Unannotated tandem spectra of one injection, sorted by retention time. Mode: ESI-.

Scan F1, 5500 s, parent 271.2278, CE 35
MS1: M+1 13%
183.1759,"10.5"
184.1741,"12.3"
197.1792,"48.1"
225.2480,"63.5"
226.2695,"100.0"
228.2003,"2.6"
252.2356,"2.6"
253.2233,"20.2"
254.2321,"36.0"

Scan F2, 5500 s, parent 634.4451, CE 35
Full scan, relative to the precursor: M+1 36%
196.0945,"3.7"
199.1519,"100.0"
227.1650,"7.9"
280.2668,"3.0"
339.2778,"8.6"
378.1826,"10.0"
391.2432,"2.8"
408.3871,"2.0"
424.3615,"4.2"
434.3493,"6.8"
442.2936,"2.6"
452.3521,"47.7"
480.4509,"6.4"
565.5941,"6.5"
566.5346,"8.7"
590.8644,"4.3"
598.2266,"2.8"
602.6373,"2.2"
604.4737,"8.7"
616.1098,"2.2"
617.0042,"3.3"

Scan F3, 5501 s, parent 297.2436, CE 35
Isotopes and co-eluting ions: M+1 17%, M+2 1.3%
125.1254,"2.4"
127.0634,"6.4"
141.1184,"4.5"
151.0394,"2.3"
153.0252,"3.1"
155.1416,"7.6"
169.0425,"13.8"
171.1027,"58.1"
182.9414,"9.7"
184.0315,"4.3"
185.1600,"53.2"
197.1000,"3.1"
233.2293,"3.1"
251.2938,"22.7"
253.2805,"28.1"
261.2544,"4.2"
279.2185,"100.0"

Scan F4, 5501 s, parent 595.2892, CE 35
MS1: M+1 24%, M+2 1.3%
223.0805,"18.9"
240.9958,"57.3"
279.3409,"32.0"
315.0988,"100.0"
333.1138,"8.3"
340.1761,"6.0"
479.3973,"2.1"
531.1369,"7.7"
535.4327,"2.7"
541.2296,"3.3"
549.2438,"2.4"
558.9274,"5.7"
559.7527,"2.2"
577.1126,"2.3"
577.7715,"7.3"

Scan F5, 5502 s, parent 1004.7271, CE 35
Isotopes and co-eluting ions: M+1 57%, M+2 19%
393.1343,"29.2"
418.3436,"15.6"
929.4821,"33.7"
937.2192,"61.5"
953.7828,"31.5"
955.0886,"28.3"
969.7372,"100.0"
986.0870,"43.8"

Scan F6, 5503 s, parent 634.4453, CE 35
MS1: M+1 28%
199.1953,"97.7"
255.2444,"100.0"
339.2444,"7.4"
378.1498,"3.6"
423.3680,"2.0"
434.3290,"2.9"
452.4620,"37.0"
474.2957,"2.1"
544.0767,"2.6"
566.6468,"14.5"
598.1530,"2.4"
616.2337,"5.9"
617.3529,"5.1"
632.5684,"2.7"

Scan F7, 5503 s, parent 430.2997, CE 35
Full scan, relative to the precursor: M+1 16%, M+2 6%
148.0484,"18.5"
280.7923,"2.2"
338.3779,"80.1"
382.3835,"100.0"

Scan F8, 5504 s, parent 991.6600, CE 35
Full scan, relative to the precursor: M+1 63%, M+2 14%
309.3743,"2.4"
345.2161,"5.5"
366.2997,"2.1"
379.3904,"4.7"
635.2848,"13.2"
647.8854,"14.6"
705.8779,"3.5"
738.7268,"4.9"
763.5959,"3.2"
817.5132,"4.9"
871.8685,"4.3"
905.2316,"6.6"
917.6129,"9.7"
928.6948,"3.5"
932.2158,"2.3"
945.3872,"100.0"
953.9457,"13.1"
954.6177,"3.5"
972.7755,"3.5"

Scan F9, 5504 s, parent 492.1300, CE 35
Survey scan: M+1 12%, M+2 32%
255.2736,"3.0"
454.2422,"48.0"
455.3203,"25.8"
456.2239,"100.0"

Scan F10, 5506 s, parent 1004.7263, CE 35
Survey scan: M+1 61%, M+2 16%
595.3784,"48.4"
644.6208,"44.3"
687.8760,"63.6"
801.2954,"100.0"
960.6577,"40.5"
976.5295,"46.9"

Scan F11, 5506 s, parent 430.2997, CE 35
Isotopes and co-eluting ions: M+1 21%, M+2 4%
148.0322,"18.2"
281.1801,"2.1"
338.3863,"86.4"
352.3802,"5.8"
382.3947,"100.0"
386.3336,"3.0"
412.4324,"2.2"

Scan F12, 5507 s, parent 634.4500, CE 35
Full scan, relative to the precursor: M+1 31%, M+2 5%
199.2311,"100.0"
227.2374,"6.0"
255.2465,"88.1"
396.2657,"4.1"
434.4406,"2.6"
452.3671,"41.1"
566.4461,"7.1"
598.3844,"4.5"
616.3824,"4.3"

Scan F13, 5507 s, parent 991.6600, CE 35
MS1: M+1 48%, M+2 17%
584.1450,"2.9"
632.2258,"3.6"
689.2357,"9.2"
704.7726,"3.9"
815.9397,"11.8"
848.4871,"5.1"
923.4518,"2.9"
945.3250,"100.0"

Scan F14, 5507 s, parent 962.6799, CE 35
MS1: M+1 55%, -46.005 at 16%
455.1558,"23.0"
465.0617,"20.0"
546.2266,"16.7"
560.4594,"11.7"
635.6849,"4.3"
636.8463,"19.8"
672.1642,"4.3"
807.8234,"20.7"
835.6481,"50.6"
944.6155,"100.0"

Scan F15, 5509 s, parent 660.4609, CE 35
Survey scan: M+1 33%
199.1940,"41.4"
227.2589,"17.7"
253.2757,"51.3"
281.2501,"100.0"
396.2991,"4.4"
424.2505,"3.8"
450.3284,"2.0"
460.3552,"4.4"
478.3071,"29.5"
602.2834,"2.2"

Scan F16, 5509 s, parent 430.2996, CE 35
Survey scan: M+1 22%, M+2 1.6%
147.9709,"17.3"
382.4102,"100.0"
383.3246,"2.5"

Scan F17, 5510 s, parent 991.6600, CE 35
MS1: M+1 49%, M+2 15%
367.1917,"13.5"
422.4903,"14.2"
464.3948,"40.4"
545.1628,"6.3"
584.5197,"5.8"
617.0070,"4.3"
643.4100,"13.4"
673.4122,"18.8"
681.7111,"29.3"
689.4162,"29.3"
775.2759,"23.4"
799.5439,"11.0"
828.5665,"44.7"
853.4313,"4.8"
891.5856,"9.3"
923.5868,"5.3"
945.0552,"100.0"
945.7042,"26.7"
973.5991,"20.7"
974.2058,"9.7"

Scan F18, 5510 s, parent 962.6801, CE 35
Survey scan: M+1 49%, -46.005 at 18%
586.1157,"46.4"
620.4056,"48.2"
625.6085,"36.4"
675.6098,"58.8"
676.3716,"23.9"
698.6745,"100.0"
781.6879,"42.6"
862.0373,"12.6"
882.5345,"27.6"
898.3552,"14.5"
899.0023,"65.4"
924.5310,"92.4"
942.0459,"18.2"

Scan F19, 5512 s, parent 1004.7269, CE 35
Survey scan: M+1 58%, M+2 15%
428.7173,"15.9"
539.1407,"64.3"
597.8481,"14.6"
658.1643,"30.9"
713.1649,"29.6"
925.0366,"60.2"
946.5569,"31.2"
968.9364,"59.6"
977.3547,"36.3"
986.5009,"100.0"

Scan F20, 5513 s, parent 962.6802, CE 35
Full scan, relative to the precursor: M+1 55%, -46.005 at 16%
589.9022,"16.2"
637.8537,"46.2"
799.8386,"13.5"
800.7247,"20.4"
863.8106,"49.4"
880.6761,"73.3"
894.3577,"19.0"
908.8015,"37.8"
919.6725,"60.5"
926.8641,"100.0"

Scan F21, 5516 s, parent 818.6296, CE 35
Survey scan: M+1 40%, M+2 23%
281.3361,"2.5"
291.2203,"2.5"
297.2819,"2.7"
339.4185,"3.2"
420.0608,"4.7"
539.3923,"3.6"
620.7844,"16.4"
720.4380,"3.6"
731.6047,"11.4"
758.5030,"4.3"
782.6011,"100.0"
800.0365,"8.0"
800.6841,"4.6"
801.6082,"2.2"

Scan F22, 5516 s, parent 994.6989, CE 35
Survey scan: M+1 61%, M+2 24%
634.9079,"2.4"
778.6348,"4.5"
947.2146,"2.9"
958.6399,"100.0"

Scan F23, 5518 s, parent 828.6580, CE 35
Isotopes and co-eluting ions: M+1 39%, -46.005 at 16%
281.2865,"2.9"
438.6837,"2.6"
549.5371,"3.8"
550.4217,"2.1"
556.2225,"3.0"
765.8168,"3.6"
782.5394,"100.0"
792.5276,"8.8"

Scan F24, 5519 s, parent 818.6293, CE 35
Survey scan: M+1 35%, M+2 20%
299.3575,"2.4"
465.0225,"2.1"
498.2139,"4.6"
620.7106,"6.3"
668.6248,"2.5"
731.5250,"7.5"
742.7563,"2.4"
758.4904,"4.0"
768.4075,"5.1"
780.8539,"3.0"
782.5587,"100.0"
800.4189,"14.0"

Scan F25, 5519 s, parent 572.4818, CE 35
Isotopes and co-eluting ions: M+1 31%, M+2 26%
239.1717,"5.6"
282.1571,"9.6"
306.0992,"4.8"
312.9822,"8.2"
319.1380,"3.1"
322.0833,"4.3"
326.0595,"12.1"
339.4089,"8.4"
362.1825,"8.5"
370.4512,"8.3"
390.8781,"15.6"
391.7695,"5.5"
439.2710,"3.9"
441.4783,"2.6"
455.7303,"3.9"
463.2936,"10.2"
478.1224,"10.9"
485.4957,"9.0"
497.4719,"22.1"
504.4448,"100.0"
511.5356,"5.0"
513.3962,"4.8"
518.3873,"2.5"
522.4695,"14.5"
524.4787,"4.1"
526.4213,"5.8"
528.7170,"17.2"
529.4314,"6.7"
534.2626,"54.0"
536.3992,"55.9"
546.0861,"10.3"
557.2480,"5.6"

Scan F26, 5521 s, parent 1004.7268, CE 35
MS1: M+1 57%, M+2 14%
473.0389,"18.6"
478.0891,"28.6"
645.3582,"18.0"
674.1346,"29.2"
744.1631,"39.5"
793.9976,"44.5"
850.5280,"32.3"
965.7947,"67.5"
969.2731,"100.0"
969.9333,"45.9"
986.2419,"28.8"

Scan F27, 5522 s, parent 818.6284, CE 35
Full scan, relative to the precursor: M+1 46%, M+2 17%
295.3025,"2.3"
448.8088,"3.0"
491.9703,"2.1"
504.4007,"7.4"
620.6522,"8.4"
713.4903,"2.7"
721.2141,"2.9"
731.5955,"16.5"
749.6297,"2.4"
758.7187,"5.1"
759.6128,"9.7"
762.5264,"3.9"
782.6617,"100.0"

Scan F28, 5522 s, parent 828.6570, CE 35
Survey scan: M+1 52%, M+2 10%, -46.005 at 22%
366.3925,"5.0"
370.3056,"2.6"
420.3321,"3.2"
484.4995,"2.0"
511.5581,"2.5"
620.4864,"2.7"
782.5526,"100.0"
784.1521,"6.5"
792.3597,"2.9"

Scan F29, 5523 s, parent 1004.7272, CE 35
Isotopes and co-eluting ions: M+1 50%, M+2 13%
675.0929,"25.3"
676.1226,"72.8"
918.5032,"10.5"
937.4993,"34.1"
945.5436,"8.4"
959.6278,"51.7"
962.5482,"16.7"
969.5392,"32.8"
986.0317,"100.0"

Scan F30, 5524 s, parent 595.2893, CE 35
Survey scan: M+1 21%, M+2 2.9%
223.0147,"25.6"
241.0509,"52.1"
271.2398,"8.3"
279.2762,"45.8"
315.1377,"100.0"
333.1425,"15.4"
396.3152,"2.2"
458.4244,"6.4"
474.3859,"2.4"
481.3778,"3.1"
493.1810,"4.4"
505.4896,"3.0"
515.3163,"2.7"
522.8970,"5.2"
531.1446,"11.5"
533.6105,"4.7"
535.7083,"15.9"
536.6827,"6.8"
541.4025,"4.4"
548.8041,"3.9"
549.8516,"2.1"
557.2163,"2.3"
559.3485,"5.4"
563.2155,"6.0"
576.5261,"8.6"
577.3829,"4.4"

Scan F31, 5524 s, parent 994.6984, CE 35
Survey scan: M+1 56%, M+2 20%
634.4396,"2.6"
778.4480,"2.3"
947.5137,"4.6"
958.6327,"100.0"

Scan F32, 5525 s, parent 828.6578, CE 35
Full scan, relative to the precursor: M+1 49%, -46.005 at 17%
438.2088,"3.5"
498.2557,"2.3"
518.1642,"2.9"
537.4885,"2.3"
621.0485,"3.4"
625.2164,"3.6"
704.2768,"3.3"
741.8367,"2.5"
754.4451,"2.3"
755.6938,"7.2"
767.3911,"3.3"
781.9581,"10.6"
782.6462,"100.0"
784.6575,"4.5"
791.3965,"6.2"
792.6207,"2.5"
796.5698,"2.1"

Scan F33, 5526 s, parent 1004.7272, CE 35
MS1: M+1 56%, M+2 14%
471.2773,"26.3"
718.7808,"20.8"
733.1664,"11.5"
789.3784,"21.7"
802.2186,"17.9"
853.3578,"29.2"
862.8649,"69.4"
873.5687,"21.1"
889.8834,"35.4"
919.7467,"26.3"
945.9060,"39.8"
966.3336,"33.7"
969.4854,"49.7"
985.9785,"100.0"

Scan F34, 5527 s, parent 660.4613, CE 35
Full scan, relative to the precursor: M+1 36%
199.1949,"46.3"
200.2435,"14.1"
227.2281,"23.2"
228.1578,"3.8"
253.2552,"48.5"
281.3049,"100.0"
282.3326,"30.4"
333.2510,"2.1"
379.0803,"3.0"
396.2233,"5.8"
424.3178,"10.7"
450.6651,"3.3"
478.3218,"20.4"
479.4029,"13.9"
614.9782,"2.0"
616.0142,"2.2"
617.5745,"4.0"

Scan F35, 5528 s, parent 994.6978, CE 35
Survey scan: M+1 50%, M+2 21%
778.5099,"2.3"
796.6333,"2.9"
947.1841,"3.2"
958.5780,"100.0"

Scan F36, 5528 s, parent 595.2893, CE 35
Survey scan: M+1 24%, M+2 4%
171.0758,"4.9"
199.1178,"3.4"
222.9852,"29.0"
241.0429,"59.4"
266.0338,"2.3"
279.2994,"43.2"
315.0389,"100.0"
333.2474,"3.1"
365.2877,"7.8"
415.3966,"12.0"
433.4694,"5.7"
449.5168,"5.5"
455.2481,"2.3"
508.3315,"3.2"
511.4656,"2.3"
535.4385,"3.1"
536.1741,"5.1"
541.2730,"20.9"
549.1553,"5.2"
550.7078,"5.8"
551.5091,"10.0"
576.6672,"16.3"
577.6095,"10.4"

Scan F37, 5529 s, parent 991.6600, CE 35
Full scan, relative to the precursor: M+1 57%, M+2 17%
367.4323,"2.9"
379.1771,"8.7"
490.4594,"3.8"
500.5732,"2.7"
633.2059,"5.0"
635.4169,"10.3"
689.3542,"20.0"
707.5048,"2.7"
775.0618,"3.8"
810.5962,"3.9"
828.5122,"4.0"
932.1382,"2.1"
944.4738,"28.8"
945.5229,"100.0"
973.6578,"4.0"

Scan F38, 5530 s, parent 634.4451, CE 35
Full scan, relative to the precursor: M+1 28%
199.1583,"85.5"
249.2036,"3.1"
255.2479,"100.0"
335.3969,"2.3"
378.7367,"6.8"
452.3635,"44.3"
480.4738,"5.9"
549.2772,"2.2"
598.3631,"7.1"
604.9175,"6.0"

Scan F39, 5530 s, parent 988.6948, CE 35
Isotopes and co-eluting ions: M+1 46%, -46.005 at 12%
881.3368,"59.4"
950.7594,"100.0"
953.0007,"89.8"

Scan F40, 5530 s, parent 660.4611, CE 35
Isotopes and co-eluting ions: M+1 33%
199.1772,"53.0"
200.1212,"8.9"
227.1652,"27.9"
253.2642,"59.6"
254.1158,"7.6"
281.2929,"100.0"
397.3425,"4.5"
424.2717,"7.0"
450.4229,"4.6"
451.3890,"2.5"
478.3520,"24.1"
479.5197,"11.0"
574.3139,"2.6"
587.4824,"2.2"
615.3514,"2.1"
616.9512,"2.3"
626.5732,"5.2"

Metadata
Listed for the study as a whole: food metagenome, blank sample
Mass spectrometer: LTQ-FT (Thermo Fisher Scientific)
Run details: organism: food metagenome; food: Cheese (Parmesan)
Study: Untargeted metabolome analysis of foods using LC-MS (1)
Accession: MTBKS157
